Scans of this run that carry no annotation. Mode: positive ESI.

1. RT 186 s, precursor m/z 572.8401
m/e	norm. int. (%)
86.0954	14
110.0719	21
116.0695	16
201.1325	19
229.1541	100
230.1608	32
305.1889	17
316.1573	15
324.1902	14
343.1245	14
366.1781	15
456.2447	14
521.2884	17
523.2591	14

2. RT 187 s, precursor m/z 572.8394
m/e	norm. int. (%)
116.0697	23
186.1280	16
229.1560	100
230.1656	28
232.1600	11
284.1753	15
342.1725	12
366.1665	12
370.3312	14
411.2545	12
436.2490	12
466.2229	14
565.3125	13
570.2715	16

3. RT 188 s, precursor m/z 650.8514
m/e	norm. int. (%)
120.0839	16
173.0904	18
173.1301	20
183.0795	16
230.1140	100
254.0470	17
300.1916	36
337.2204	30
365.2058	24
406.2007	20
468.9442	17
560.3126	22
581.3477	22
635.1829	19

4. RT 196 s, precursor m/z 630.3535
m/e	norm. int. (%)
187.1084	21
215.0983	5
229.1545	100
230.1587	13
251.1490	15
342.2431	6
344.1509	6
365.1928	7
379.1452	5
458.1830	7
461.2766	5
476.2303	5
489.2953	5
564.8163	6

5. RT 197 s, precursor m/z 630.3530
m/e	norm. int. (%)
110.0703	5
187.1082	18
215.1025	9
223.1558	8
229.1556	100
230.1609	10
251.1508	7
344.1444	5
461.2920	7
478.2741	4
571.2667	7

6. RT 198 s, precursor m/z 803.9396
m/e	norm. int. (%)
86.0969	19
136.0744	13
188.1081	16
197.1270	21
229.1559	100
459.2086	16
533.7737	14
557.7859	19
597.9186	13
613.7930	15
677.2189	14
683.6572	16
710.8730	18
776.4349	24

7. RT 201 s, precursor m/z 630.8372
m/e	norm. int. (%)
83.0666	6
187.1049	11
212.1510	8
215.1073	8
229.1551	100
230.1590	15
366.1680	10
380.1995	5
461.2931	7
510.7625	6
518.6991	7
552.3560	5
593.7374	6
608.2975	6

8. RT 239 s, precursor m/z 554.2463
m/e	norm. int. (%)
184.0713	1
251.0117	2
368.0439	1
408.6663	1
459.0587	1
503.5451	1
518.2292	4
520.2122	2
536.2410	15
537.2426	2
538.2525	1
539.2343	2
547.2902	1
554.2456	100

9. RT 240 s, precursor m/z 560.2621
m/e	norm. int. (%)
241.1340	2
322.0428	2
337.2510	2
338.2595	2
427.2475	2
485.1530	2
506.2222	2
517.5955	2
546.6177	2
554.2468	2
554.5936	2
557.2662	4
558.2291	3
560.2620	100

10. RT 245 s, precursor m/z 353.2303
m/e	norm. int. (%)
84.0820	22
97.0671	11
133.0993	10
143.0829	10
163.0049	11
216.0644	10
228.0924	11
270.0828	11
270.1180	11
279.1284	14
279.1778	12
295.8283	11
298.9290	11
353.2304	100

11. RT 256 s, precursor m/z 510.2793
m/e	norm. int. (%)
121.0675	3
188.9157	4
276.8839	3
324.8926	3
337.2549	3
374.8573	3
408.2273	4
410.2470	3
426.8440	3
447.2747	3
468.8340	4
492.2623	3
500.8654	3
510.2798	100

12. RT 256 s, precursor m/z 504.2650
m/e	norm. int. (%)
113.0375	7
281.8991	6
360.1280	7
370.1039	5
374.9902	6
403.2572	7
421.2736	7
440.0474	5
442.2565	8
445.7121	6
468.2342	7
486.2576	24
502.3216	7
504.2639	100

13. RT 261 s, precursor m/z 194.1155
m/e	norm. int. (%)
96.9366	8
107.0485	51
109.0769	12
131.9290	12
135.0444	100
135.0666	12
136.0454	39
181.0725	9
194.1142	26

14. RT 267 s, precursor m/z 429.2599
m/e	norm. int. (%)
90.9760	7
158.9652	6
161.0967	6
174.9810	7
218.0893	6
248.8853	7
251.0956	9
276.8989	9
343.0792	8
348.8258	9
349.0627	6
394.1420	7
411.2434	8
429.2593	100

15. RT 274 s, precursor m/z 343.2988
m/e	norm. int. (%)
81.0725	10
85.1030	7
109.1012	7
115.0645	9
136.9304	8
157.0774	7
164.9273	10
183.1710	7
214.9294	6
217.0748	10
223.1409	8
240.2297	100
241.2331	21
323.0645	7

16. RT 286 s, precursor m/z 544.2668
m/e	norm. int. (%)
99.9878	3
234.9296	3
242.9630	3
275.9747	3
276.8749	4
290.9215	4
296.9072	4
341.1782	3
345.2534	3
478.3561	3
503.7549	3
541.2740	3
542.2166	3
544.2645	100

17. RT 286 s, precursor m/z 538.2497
m/e	norm. int. (%)
135.1098	9
178.9330	9
184.0715	10
302.9849	9
380.1477	13
382.8181	12
397.0772	9
445.7913	11
456.1454	9
469.2339	9
515.9076	11
520.2383	16
520.5421	9
538.2506	100

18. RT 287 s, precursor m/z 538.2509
m/e	norm. int. (%)
82.9464	5
158.9613	8
205.9976	8
212.9439	5
241.1071	5
268.9117	6
277.0906	8
454.8837	5
472.9630	6
502.2256	15
513.2548	7
520.2231	6
521.2464	21
538.2481	100

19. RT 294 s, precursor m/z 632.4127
m/e	norm. int. (%)
245.1554	5
355.2635	100
356.2676	33
357.2687	7
373.2744	25
374.2780	11
431.2788	27
432.2787	6
447.2411	20
448.2463	4
449.2852	4
465.2520	29
466.2563	8
483.2617	5

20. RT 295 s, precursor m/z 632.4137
m/e	norm. int. (%)
355.2646	100
356.2698	15
373.2737	16
429.2276	5
431.2783	26
432.2833	5
447.2419	17
448.2464	7
465.2526	19
466.2560	7
483.2651	4

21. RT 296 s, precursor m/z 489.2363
m/e	norm. int. (%)
80.9470	15
319.2435	17
355.2665	25
393.2038	15
411.2326	15
431.2738	75
432.2823	16
433.2394	31
447.2456	100
449.2861	20
453.2591	93
454.2580	26
465.2545	75
483.2695	17

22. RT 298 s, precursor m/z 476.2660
m/e	norm. int. (%)
206.1661	8
337.0564	7
355.2654	100
356.2686	14
386.0395	10
395.2423	6
429.2418	7
431.2748	6
432.2733	15
433.2821	9
438.7484	6
445.2019	7
447.2387	47
465.2571	46

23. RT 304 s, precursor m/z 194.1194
m/e	norm. int. (%)
79.0529	13
82.9321	6
95.0475	8
98.0616	8
107.0479	35
108.0543	8
118.9203	8
134.1030	8
135.0425	100
136.0493	14
149.0600	8
154.0647	8
154.9420	9
179.0938	7

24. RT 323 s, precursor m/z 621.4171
m/e	norm. int. (%)
291.9373	12
329.9566	11
331.9570	29
351.9628	12
393.9656	24
413.9790	15
415.9736	10
455.9917	20
475.9987	21
477.9897	30
540.0067	100
541.0195	14
558.0165	31
621.4110	11

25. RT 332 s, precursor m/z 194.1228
m/e	norm. int. (%)
93.8591	9
95.0477	12
105.0715	8
107.0508	47
107.9320	7
121.0266	14
127.0229	9
133.0663	8
135.0447	100
136.0452	14
149.0528	9
151.1131	5
167.0721	7
194.1219	7

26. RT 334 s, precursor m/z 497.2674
m/e	norm. int. (%)
83.0616	21
109.0681	14
124.9863	10
139.0838	10
143.0017	12
158.9654	10
233.0383	10
240.9135	11
243.0623	11
292.9701	10
359.2248	12
437.1945	100
438.2010	15
466.8241	11

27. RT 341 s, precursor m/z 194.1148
m/e	norm. int. (%)
79.0564	9
90.9037	9
97.9899	8
105.0680	8
107.0464	49
134.0623	9
135.0447	100
136.0438	7
136.9308	9
155.0824	10
160.9667	11
172.9622	10
178.9411	12
192.1326	8

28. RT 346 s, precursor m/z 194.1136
m/e	norm. int. (%)
77.0407	4
107.0481	36
125.0485	5
125.9587	4
132.0015	6
134.0825	8
134.9464	7
135.0438	100
136.0470	10
154.9445	5
177.0559	6

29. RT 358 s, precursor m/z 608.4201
m/e	norm. int. (%)
261.1885	4
357.2798	100
358.2830	28
403.2708	5
412.2747	5
421.2810	4
431.2452	9
432.2502	7
449.2595	18
450.2615	6
467.2712	15
608.4197	4

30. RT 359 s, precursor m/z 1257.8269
m/e	norm. int. (%)
473.2417	100
474.2452	32
475.2382	29
476.2440	9
829.5645	5
865.5386	7
867.5324	4

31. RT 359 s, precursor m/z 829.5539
m/e	norm. int. (%)
184.0747	12
358.2924	5
415.2857	7
416.2919	8
437.1899	28
437.2630	100
438.2680	32
455.2739	5
456.2794	5
633.4087	7
829.5571	45

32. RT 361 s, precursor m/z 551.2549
m/e	norm. int. (%)
149.0190	8
323.2165	6
357.2820	13
395.2310	6
407.2383	6
414.2255	6
415.2793	19
437.2649	100
438.2674	26
439.2657	11
449.2582	9
469.1674	8
495.2134	6
505.2535	18

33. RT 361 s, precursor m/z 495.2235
m/e	norm. int. (%)
84.9603	7
177.0482	7
183.0361	8
247.9514	7
289.9386	8
431.1937	6
431.3889	8
433.2802	7
437.2613	100
438.2663	36
449.2570	6
455.2899	6
493.3142	9
495.2271	10

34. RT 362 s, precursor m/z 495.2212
m/e	norm. int. (%)
90.9764	8
107.0893	7
159.1204	11
184.8857	6
210.0922	12
224.1360	9
226.9528	12
304.1818	9
354.7365	7
361.1825	15
437.2652	100
438.2712	14
455.2994	10
493.2992	9

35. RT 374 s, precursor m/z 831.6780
m/e	norm. int. (%)
86.0952	5
158.9662	10
183.8988	5
184.0340	5
184.0739	100
186.0779	5
216.9234	9
226.9539	13
352.9041	7
630.7098	4

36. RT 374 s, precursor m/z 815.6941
m/e	norm. int. (%)
125.0011	12
158.9681	9
184.0752	100
186.0771	15
200.9577	21
216.9259	18
226.9592	13
316.2131	9
367.1680	10
367.3866	13
378.8987	10
402.8243	9
500.1512	9
705.1224	9

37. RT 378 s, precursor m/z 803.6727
m/e	norm. int. (%)
80.9470	5
158.9612	7
184.0735	100
264.9266	10
294.0016	7
315.1978	10
329.8789	5
394.8950	7
400.8582	5
420.8209	6
475.2783	8
529.1625	6
530.8878	6
788.4116	6

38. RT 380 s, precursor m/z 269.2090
m/e	norm. int. (%)
102.1339	46
133.0582	27
149.0959	35
176.9192	32
186.1876	50
186.2269	100
187.2256	26
226.2200	26
229.0660	51
230.1414	37
254.2457	34

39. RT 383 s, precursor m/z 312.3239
m/e	norm. int. (%)
81.0717	46
88.0764	100
186.9747	22
189.1618	31
250.1297	35
253.0926	21
254.2197	35
255.3083	27
309.3272	18
310.2104	45
310.3214	26

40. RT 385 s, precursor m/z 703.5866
m/e	norm. int. (%)
86.0976	6
90.9772	8
158.9649	11
184.0731	100
226.9510	20
363.1905	4

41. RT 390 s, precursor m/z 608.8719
m/e	norm. int. (%)
158.9644	12
168.0778	9
173.0255	9
173.1324	7
200.9557	100
303.1841	7
322.8895	11
326.8558	8
339.1954	8
357.9487	6
386.8706	7
404.8553	6
441.1709	8
606.3799	8

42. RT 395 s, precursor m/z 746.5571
m/e	norm. int. (%)
132.9957	10
158.9660	14
184.0742	100
200.9539	63
264.2692	9
265.2712	9
336.9288	22
338.9402	10
404.9097	19
546.5258	10
603.5375	15
605.5383	17
606.5446	17
710.9213	9

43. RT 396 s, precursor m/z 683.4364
m/e	norm. int. (%)
177.0532	7
180.9470	6
226.9541	9
252.2711	6
264.2676	14
264.9259	5
270.2845	8
283.0152	6
343.1776	7
414.7682	7
444.7762	6
520.9576	6
664.6638	6
683.4330	100

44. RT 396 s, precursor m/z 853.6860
m/e	norm. int. (%)
90.9760	16
158.9673	22
184.0701	24
204.0938	17
226.9511	25
310.9304	23
378.9123	39
630.6265	17
670.6100	52
671.6119	35
672.6166	18
794.6062	100
795.6039	51
853.6784	38

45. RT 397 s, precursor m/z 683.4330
m/e	norm. int. (%)
216.9307	10
226.9500	15
263.2435	9
264.2765	25
265.2691	8
269.2467	11
278.2801	10
345.2331	10
355.0872	9
355.2592	8
359.0300	12
412.1408	8
680.9396	8
683.4344	100

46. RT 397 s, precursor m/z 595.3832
m/e	norm. int. (%)
171.0951	6
184.8953	15
200.9546	12
214.1264	6
228.1378	4
252.8761	14
264.9295	5
284.8251	5
320.8635	16
341.1786	8
361.0156	7
438.9428	7
502.1317	5
595.3794	100

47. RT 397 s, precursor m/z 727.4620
m/e	norm. int. (%)
86.0974	8
146.9826	4
184.0738	100
226.9496	4
321.8648	4
388.8519	8
424.7724	5
542.4973	11
727.4566	15

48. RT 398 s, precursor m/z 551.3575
m/e	norm. int. (%)
136.0783	5
163.1483	5
182.8984	5
184.8873	7
185.0762	5
188.0612	5
219.1342	5
226.9543	5
315.0784	5
393.2893	4
425.2152	7
450.1186	5
481.1747	6
551.3577	100

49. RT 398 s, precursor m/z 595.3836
m/e	norm. int. (%)
95.0859	5
184.8394	7
184.8898	13
213.0609	7
226.9539	5
252.8748	32
262.8692	5
297.2708	7
320.8600	6
369.2205	7
388.8452	6
413.2182	10
475.1516	6
595.3801	100

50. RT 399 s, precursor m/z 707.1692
m/e	norm. int. (%)
86.0956	10
124.9997	6
184.0739	100
185.0728	8
200.9536	6
252.8811	6
707.1705	30

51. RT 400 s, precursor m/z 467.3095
m/e	norm. int. (%)
128.9542	17
132.9867	9
165.0525	16
212.2417	16
268.1850	7
320.2191	9
464.2960	15
465.4397	7
467.3161	100

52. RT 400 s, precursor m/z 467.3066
m/e	norm. int. (%)
82.9467	13
139.0414	17
194.9319	12
203.1783	13
242.1694	10
249.1459	15
269.0109	12
271.0149	16
285.1766	16
342.9604	11
453.4128	11
465.2106	16
465.3178	11
467.3097	100

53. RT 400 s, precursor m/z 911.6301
m/e	norm. int. (%)
106.9647	10
189.0869	12
200.9506	14
226.9524	13
336.9305	13
344.1916	10
442.2625	14
446.8852	11
607.4110	15
682.3375	13
756.6331	12
780.5669	21
782.5832	10
911.6255	100

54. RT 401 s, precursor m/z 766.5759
m/e	norm. int. (%)
90.9789	36
146.9862	9
158.9624	12
164.0063	16
184.0740	100
185.0800	13
195.0061	10
226.9536	13
357.2789	24
358.2829	13
564.5380	10
586.5259	12
723.4880	9
766.5831	54

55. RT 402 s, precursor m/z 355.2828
m/e	norm. int. (%)
77.0023	7
79.0539	6
90.9783	7
97.0473	9
108.9875	7
124.9993	8
147.1136	7
184.0709	11
219.1796	8
259.0939	6
261.1873	7
307.1855	6
353.2200	6
355.2800	100

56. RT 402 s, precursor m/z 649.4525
m/e	norm. int. (%)
111.0789	10
174.9623	9
184.8921	13
185.8913	11
200.9557	8
238.9577	11
264.2717	29
275.1339	8
378.9478	9
421.2350	9
423.3312	12
447.2304	11
464.9462	9
649.4484	100

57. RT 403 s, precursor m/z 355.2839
m/e	norm. int. (%)
97.0000	9
97.0506	8
97.1018	13
115.0577	11
117.0371	8
119.0539	12
120.0823	8
123.0518	6
133.0709	14
133.1078	8
153.0913	6
171.0215	6
299.2074	6
355.2825	100

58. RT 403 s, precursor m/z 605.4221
m/e	norm. int. (%)
128.9537	11
158.9670	13
168.0057	16
184.0798	16
200.9509	100
206.8936	12
226.9576	15
336.9201	29
426.8359	10
437.2012	11
467.3874	11
597.5931	11
603.4169	12
605.4212	88

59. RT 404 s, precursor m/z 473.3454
m/e	norm. int. (%)
174.9761	6
176.0684	5
186.9830	6
200.9519	42
226.9485	5
227.1666	6
243.8477	5
249.1622	4
271.8864	5
290.9471	5
445.1901	7
470.2733	5
470.3313	6
473.3427	100

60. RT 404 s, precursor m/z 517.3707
m/e	norm. int. (%)
80.9506	9
90.9753	9
175.1156	8
184.8972	10
200.9595	8
247.1278	10
252.8739	9
258.2552	9
284.2659	10
313.2966	7
329.1801	8
514.5222	9
515.3591	10
517.3760	100

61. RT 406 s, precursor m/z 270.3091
m/e	norm. int. (%)
102.1290	43
127.1111	13
181.1033	17
186.2240	100
187.2255	24

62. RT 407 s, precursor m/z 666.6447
m/e	norm. int. (%)
122.1052	5
200.9475	9
226.9571	9
252.2719	11
253.2768	8
264.2692	100
265.2726	24
269.2740	5
282.2827	19
283.2814	5
378.9147	6
618.6198	5
650.6411	6
664.4247	7

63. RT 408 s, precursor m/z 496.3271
m/e	norm. int. (%)
90.9774	100
96.0440	6
158.9637	57
226.9502	80
284.1166	13
320.8658	11
357.2430	18
375.0686	8
385.2191	7
433.3177	9
493.2170	14
494.3363	9
494.4660	7
496.3274	79

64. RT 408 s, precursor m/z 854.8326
m/e	norm. int. (%)
184.0714	47
186.0780	21
377.2432	16
378.2697	16
400.9877	14
446.9089	21
514.9005	32
582.8746	42
670.6147	33
671.6265	18
792.5835	15
794.6045	100
795.6015	45
796.5916	28

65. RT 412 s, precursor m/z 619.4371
m/e	norm. int. (%)
125.9907	13
291.9359	10
347.2026	10
351.9538	11
393.9726	33
415.9730	27
455.9855	10
457.9835	24
476.0014	16
477.9933	47
540.0021	100
541.0211	11
558.0217	27
619.4451	86

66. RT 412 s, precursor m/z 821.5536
m/e	norm. int. (%)
86.0976	6
184.0726	100
185.0767	11
216.9238	5
226.9518	5
640.6095	4
642.5778	5
818.7291	5
821.5597	31

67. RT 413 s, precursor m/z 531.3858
m/e	norm. int. (%)
90.9771	12
91.9776	5
158.9724	6
200.9532	13
221.9691	6
226.9546	16
258.9089	6
283.2612	16
346.7892	5
523.3253	4
528.5665	4
529.2674	5
529.4413	4
531.3842	100

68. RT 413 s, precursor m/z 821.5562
m/e	norm. int. (%)
158.9653	4
184.0731	100
185.0772	12
226.9536	11
378.9146	4
642.5752	7
688.6332	4
766.5751	7
821.5529	7

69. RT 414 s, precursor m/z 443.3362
m/e	norm. int. (%)
128.9562	5
173.0152	5
184.8867	5
218.0761	5
302.0453	5
315.1250	7
325.1685	5
359.0433	8
373.2608	3
375.2020	4
399.4030	21
441.3205	5
443.3381	100

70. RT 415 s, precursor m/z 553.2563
m/e	norm. int. (%)
90.9766	5
158.9646	14
173.0142	3
216.9260	5
223.9749	3
282.8870	4
373.0739	3
419.1794	12
420.1812	3
493.2825	3
518.3416	3
550.6329	19
551.6258	5
553.2544	100

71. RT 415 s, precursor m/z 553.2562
m/e	norm. int. (%)
82.9457	2
107.9651	2
158.9635	3
200.9671	2
216.9209	3
281.0916	2
298.3503	4
312.3289	3
419.1820	10
420.1828	6
508.3154	3
512.4620	2
550.6311	10
553.2549	100

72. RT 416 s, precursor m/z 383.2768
m/e	norm. int. (%)
123.0779	7
177.0504	7
184.8858	29
190.0578	6
225.8828	9
227.1215	8
295.1520	8
299.0264	9
307.1470	8
323.1519	11
338.2198	5
381.1837	14
383.2729	100

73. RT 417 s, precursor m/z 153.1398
m/e	norm. int. (%)
79.0513	2
83.0591	1
95.0642	2
96.0805	5
98.0834	3
108.0682	1
109.0735	1
111.0907	3
112.0982	1
112.1137	1
125.1063	14
126.1114	2
153.1390	100

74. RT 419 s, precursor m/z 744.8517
m/e	norm. int. (%)
164.0077	9
184.0741	56
185.0719	13
200.9515	100
226.9520	17
336.9270	78
404.8527	10
404.9152	33
472.9015	15
577.5014	12
603.5416	29
605.5470	26
606.5453	17
741.5322	10

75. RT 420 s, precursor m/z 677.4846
m/e	norm. int. (%)
75.9711	5
90.9778	12
200.9526	100
226.9557	7
252.2671	8
264.2699	23
282.2804	11
320.8719	5
336.9316	29
404.9231	5
675.5691	5
677.4774	68

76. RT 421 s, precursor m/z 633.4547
m/e	norm. int. (%)
90.9778	15
158.9639	52
200.9505	6
226.9519	97
227.9629	5
252.2726	5
264.2678	38
282.2791	4
294.8670	15
311.2970	4
633.4553	100

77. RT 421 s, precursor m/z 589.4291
m/e	norm. int. (%)
184.8881	7
185.8958	4
218.9169	3
221.0139	3
252.8749	6
298.3171	4
320.8672	9
404.8264	4
545.8643	4
554.3810	3
586.5752	4
586.7607	4
587.5450	4
589.4277	100

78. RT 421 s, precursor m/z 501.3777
m/e	norm. int. (%)
90.9776	48
104.0098	2
158.9639	40
159.9988	2
161.0210	2
184.8897	18
185.8834	5
226.9515	19
227.9602	3
252.8770	8
300.9700	2
321.8847	2
499.3608	2
501.3775	100

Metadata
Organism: Prevotella buccae
Mass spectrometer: maXis
Medium: fecal culture medium with bile salts
Time: 72 h anaerobic incubation
Method: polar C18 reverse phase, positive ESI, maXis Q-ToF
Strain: Prevotella buccae D17
Extract: methanol
Material: bacterial culture
Project: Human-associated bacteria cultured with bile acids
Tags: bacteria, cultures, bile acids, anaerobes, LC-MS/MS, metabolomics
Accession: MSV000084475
